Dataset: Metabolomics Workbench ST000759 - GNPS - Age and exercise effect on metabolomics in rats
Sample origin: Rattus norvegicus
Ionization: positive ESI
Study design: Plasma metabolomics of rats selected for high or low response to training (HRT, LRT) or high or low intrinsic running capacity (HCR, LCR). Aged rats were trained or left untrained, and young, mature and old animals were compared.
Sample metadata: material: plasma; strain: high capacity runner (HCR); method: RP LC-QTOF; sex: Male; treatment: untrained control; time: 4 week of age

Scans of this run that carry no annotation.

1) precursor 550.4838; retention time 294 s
88.1121  374
132.1416  36
317.1027  11
317.1165  28
318.1121  52
378.1213  30
487.3763  14
490.2565  198
490.3347  27
533.3554  7
550.4830  999

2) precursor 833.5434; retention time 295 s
219.1742  174
309.2782  36
310.2899  9
324.1205  24
380.1830  61
413.2662  12
415.2687  10
459.2959  11
486.2281  17
542.2816  103
552.3475  13
573.4892  16
598.3566  123
648.3127  10
648.5031  50
704.3785  20
704.4080  24
760.4612  147
816.5184  458
829.0458  16
829.3029  9
833.5466  999

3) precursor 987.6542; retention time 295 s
133.0839  19
177.1119  15
221.1364  9
239.1492  9
265.1685  9
283.1753  10
309.2793  256
310.2824  45
327.2042  10
335.2956  12
353.3056  10
371.2225  12
419.2250  14
441.3503  9
503.2959  11
529.3114  8
976.3126  25
976.6408  8
981.9730  146
982.3132  68
984.8533  16
987.6518  999

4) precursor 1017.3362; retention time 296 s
133.0874  15
177.1108  14
221.1344  8
239.1450  7
309.2795  176
310.2845  44
311.2829  9
371.2268  12
397.2945  44
419.2393  11
432.2798  8
507.2887  11
608.4860  7
696.5153  13
982.3191  11
1005.6554  8
1005.9873  29
1006.3018  23
1011.3207  24
1011.6591  133
1011.9934  57
1017.3361  999

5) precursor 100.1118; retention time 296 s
53.0403  63
55.0571  999
55.0826  10
58.0676  31
59.0682  12
67.0500  12
83.0870  836
100.1140  947

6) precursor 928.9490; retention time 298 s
89.0638  12
133.0854  30
177.1111  21
283.1775  12
309.2787  312
310.2794  52
327.1977  15
353.3029  12
371.2285  11
459.2869  17
476.3113  12
503.2996  13
507.2825  11
564.4423  12
595.4097  14
917.5927  14
917.6178  14
917.9556  14
922.9448  43
923.2758  158
923.6098  60
928.9496  999

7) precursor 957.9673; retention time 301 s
133.0860  28
177.1126  22
265.2478  16
269.1420  10
309.2789  372
310.2689  11
327.2002  15
353.3098  10
371.2322  14
375.2079  11
503.3135  12
608.4673  13
696.5192  23
740.5375  15
784.5798  11
946.6133  36
946.9487  51
949.6142  12
952.2931  201
952.6263  154
953.8750  28
957.9642  999

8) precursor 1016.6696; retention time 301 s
133.0842  76
177.1144  21
221.1417  27
307.2710  18
309.2765  231
310.2827  24
327.2038  23
388.2580  26
415.2625  35
419.2155  19
441.3628  33
564.3601  19
639.4750  32
931.5464  19
954.6487  24
956.4235  39
1007.6749  25
1010.9771  98
1011.0123  26
1011.3361  96
1013.4091  25
1016.6716  999

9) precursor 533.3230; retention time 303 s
88.1120  14
100.1100  25
126.1051  8
143.1169  157
143.1564  9
210.1203  14
329.0807  13
329.2126  18
330.2250  18
361.1449  14
412.9343  20
417.2116  15
447.2940  34
473.0364  16
473.2609  14
473.2909  71
491.3042  11
516.3508  81
516.4162  65
533.3285  999

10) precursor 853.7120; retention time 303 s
175.1307  19
184.0725  11
233.1728  24
291.2156  11
309.2792  21
349.2589  12
413.2622  34
463.3842  13
541.3927  268
575.5049  214
576.5070  999
752.5248  15
835.5840  19
835.5961  18
836.5413  183
836.5820  12
836.6833  133
853.7139  267

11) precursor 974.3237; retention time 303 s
133.0875  26
177.1146  33
221.1357  16
239.1496  24
283.1820  22
309.2804  254
310.2836  73
311.2922  23
327.2043  31
371.2222  16
371.2415  17
388.2653  15
459.2803  15
547.3405  42
608.4808  15
696.5338  21
740.5595  14
870.4804  15
914.4546  28
968.6395  106
968.9785  16
974.3181  999

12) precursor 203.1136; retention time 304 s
82.9990  935
101.0096  789
101.9531  26
102.0161  105
102.0912  105
128.0779  29
130.0631  30
143.0109  93
143.0575  999

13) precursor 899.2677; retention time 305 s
100.1137  31
133.0850  56
155.0700  18
177.1137  39
309.2769  479
310.2848  36
327.2050  15
331.1743  33
345.1975  26
371.2207  39
476.3848  22
529.4217  19
675.3735  17
681.2367  17
795.4994  25
887.9150  54
890.6251  20
893.5875  214
893.9250  170
896.4282  33
896.7200  50
899.2680  999

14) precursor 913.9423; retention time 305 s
117.0917  38
133.0864  40
175.1299  104
177.1129  42
233.1750  54
265.2616  34
283.1732  44
292.2141  47
309.2780  471
310.2808  41
327.2024  55
463.2424  35
599.4338  277
600.4394  673
601.4424  722
896.7314  656
902.5880  51
902.9200  33
908.2672  254
908.5997  108
908.6422  32
913.9443  999

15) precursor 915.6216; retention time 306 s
133.0846  48
177.1134  43
259.1700  36
283.1716  31
309.2800  281
310.2854  84
311.2852  22
327.2021  55
344.2269  23
371.2287  44
415.2592  23
602.4345  24
603.4371  29
608.4673  44
696.5162  42
842.3245  25
859.5580  24
897.5787  46
904.2662  21
909.9448  111
910.2560  64
915.6149  999

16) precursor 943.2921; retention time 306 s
133.0867  44
177.1125  17
221.1387  14
309.2775  470
310.2854  18
353.3040  17
375.1997  13
415.2509  23
419.2283  27
441.3538  14
459.2796  56
476.3046  19
639.4866  12
679.3923  14
823.4275  15
883.5055  125
931.9413  73
934.6101  20
937.6221  188
937.9409  127
940.2537  43
943.2911  999

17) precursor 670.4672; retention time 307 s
88.1129  16
119.0849  135
133.1045  20
135.0766  20
239.2370  74
364.1794  24
385.2964  276
481.3903  19
501.3556  109
519.3716  417
519.4070  58
625.4196  11
635.5216  80
653.3868  177
653.4554  999
653.5112  22
670.4755  390

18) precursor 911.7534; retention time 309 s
117.0913  23
175.1326  53
233.1750  50
291.2159  39
349.2585  30
407.3024  30
465.3389  11
599.4360  857
894.7239  339
911.7489  999

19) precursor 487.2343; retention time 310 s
57.0736  14
88.1102  17
97.0735  45
147.0182  133
147.1138  46
165.0293  26
203.1062  11
225.0640  11
229.0030  100
241.0607  24
304.9847  13
305.0409  33
361.0953  153
387.1471  10
417.1602  999
427.3562  11
445.3652  57
487.2397  580

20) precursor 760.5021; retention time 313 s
59.0629  36
184.0719  999
185.0767  63
195.1033  31
309.2708  33
370.3117  45
575.4982  67
664.4614  40
700.4846  56
701.4879  76
701.5448  39
702.5646  635
739.5289  30

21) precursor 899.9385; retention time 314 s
100.1124  165
133.0838  67
177.1150  49
199.1040  17
239.1482  44
309.2784  424
310.2839  114
311.2868  16
344.2318  18
419.2120  15
459.2734  21
723.5331  53
723.5572  33
737.4670  27
839.4631  59
869.0037  22
888.5546  15
888.6282  22
893.9327  56
894.2651  185
894.6002  22
899.9338  999

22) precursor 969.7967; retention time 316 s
117.0906  21
175.1321  52
233.1747  47
291.2180  37
349.2574  32
407.3001  26
465.3459  16
523.3835  10
657.4796  876
952.7685  276
969.7960  999

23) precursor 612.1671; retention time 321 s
207.0341  88
223.0648  145
266.9947  28
281.0516  558
297.0861  309
299.0659  57
355.0712  616
357.0562  65
363.1671  47
369.3418  20
371.1028  111
373.0626  22
373.0815  27
456.9982  108
487.0600  79
489.0505  31
539.2941  40
595.1394  101
595.3507  109
595.3900  25
595.4589  25
612.1663  999

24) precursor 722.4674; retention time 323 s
101.1055  140
102.1271  999
184.0718  419
621.3259  451
622.3260  96
622.3598  140
623.3485  132
623.3704  72
704.5610  51
705.4792  51

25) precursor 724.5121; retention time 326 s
88.1111  58
102.1262  78
184.0752  111
186.0739  56
278.2241  69
283.1794  52
283.2569  100
283.2740  147
284.2701  69
309.2813  373
311.2978  72
469.3665  89
540.4661  287
541.4592  92
541.4828  609
664.3446  106
665.4714  999
665.5255  79
666.5109  106
679.4487  80
679.4966  80
718.8267  138

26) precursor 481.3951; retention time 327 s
88.1111  515
89.1150  227
89.1261  44
90.1185  44
132.1333  106
141.0908  37
164.0850  79
165.0915  69
256.9974  99
377.2297  269
421.3399  63
421.3573  237
430.3816  999
435.3670  128
464.3657  66
464.3967  348

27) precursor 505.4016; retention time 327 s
59.0631  674
59.0866  23
83.0834  12
115.0854  27
447.3820  14
470.3830  36
505.3990  999

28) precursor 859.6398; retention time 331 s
59.0607  19
184.0700  26
283.0128  16
283.0225  25
301.1414  21
309.2809  17
413.2673  999
469.3291  503
469.3730  43
625.5181  47
643.4814  17
718.4763  18
776.5037  47
777.5197  185
799.4864  24
799.5037  41
800.5423  14
801.5310  29
814.5463  19
828.4888  15
842.5047  20
859.6426  297

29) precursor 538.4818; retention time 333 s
57.0710  10
59.0618  27
88.1123  532
165.0891  49
184.0718  104
264.2740  90
279.1876  139
293.2146  36
335.2522  13
391.3220  55
409.3263  183
409.3516  28
413.2746  14
451.3768  519
538.4897  999

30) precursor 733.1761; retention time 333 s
124.9934  24
133.0833  94
177.1046  28
177.1186  47
184.0742  362
185.0794  159
186.0771  152
265.1666  52
265.2632  46
309.2768  926
310.2864  62
353.2932  27
441.3532  15
507.2878  32
615.1836  158
616.1688  44
727.4969  299
727.8282  95
727.8518  57
730.5438  29
733.1741  999
